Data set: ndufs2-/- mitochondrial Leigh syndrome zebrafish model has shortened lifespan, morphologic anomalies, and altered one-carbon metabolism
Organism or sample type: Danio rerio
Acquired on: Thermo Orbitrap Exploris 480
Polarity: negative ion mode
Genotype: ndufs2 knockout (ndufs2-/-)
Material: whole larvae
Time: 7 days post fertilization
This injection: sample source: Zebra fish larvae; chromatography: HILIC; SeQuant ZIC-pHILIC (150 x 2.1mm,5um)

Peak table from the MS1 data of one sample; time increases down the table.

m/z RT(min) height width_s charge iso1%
360.057 8.31 3.5e5 6 - -
245.078 8.31 3.4e5 9 - -
171.007 8.31 3.4e5 10 - -
249.062 8.31 2.4e5 14 - -
122.025 8.31 1.8e5 47 - -
366.065 8.31 1.8e5 10 - -
126.056 8.31 1.8e5 11 - -
316.116 8.31 1.8e5 10 - -
315.097 8.31 1.6e5 6 - -
308.085 8.33 2.0e6 9 - -
330.067 8.33 1.0e6 9 - -
346.041 8.33 4.1e5 9 - -
287.050 8.33 3.8e5 6 - -
286.105 8.33 3.7e5 13 - -
182.044 8.33 3.4e5 10 - -
556.151 8.33 3.1e5 9 - -
187.062 8.33 2.6e5 23 - -
634.154 8.33 1.8e5 9 - -
532.163 8.33 1.8e5 6 - -
343.126 8.33 1.5e5 20 - -
268.094 8.33 1.5e5 17 - -
443.127 8.35 7.2e5 9 - -
345.040 8.35 6.2e5 10 - -
280.061 8.35 5.0e5 11 - -
225.065 8.35 4.9e5 11 - -
358.114 8.35 4.5e5 10 - -
257.078 8.35 4.3e5 11 - -
212.093 8.35 2.9e5 13 - -
510.181 8.35 2.7e5 9 - -
154.013 8.35 2.6e5 9 - -
732.206 8.35 2.3e5 9 - -
465.109 8.35 2.2e5 7 - -
620.139 8.35 2.0e5 7 - -
371.046 8.35 1.6e5 13 - -
449.024 8.35 1.6e5 6 - -
256.083 8.35 1.5e5 9 - -
218.067 8.38 1.9e6 11 1 9
389.058 8.38 1.5e6 10 - -
115.015 8.38 1.4e6 10 - -
158.021 8.38 8.5e5 10 - -
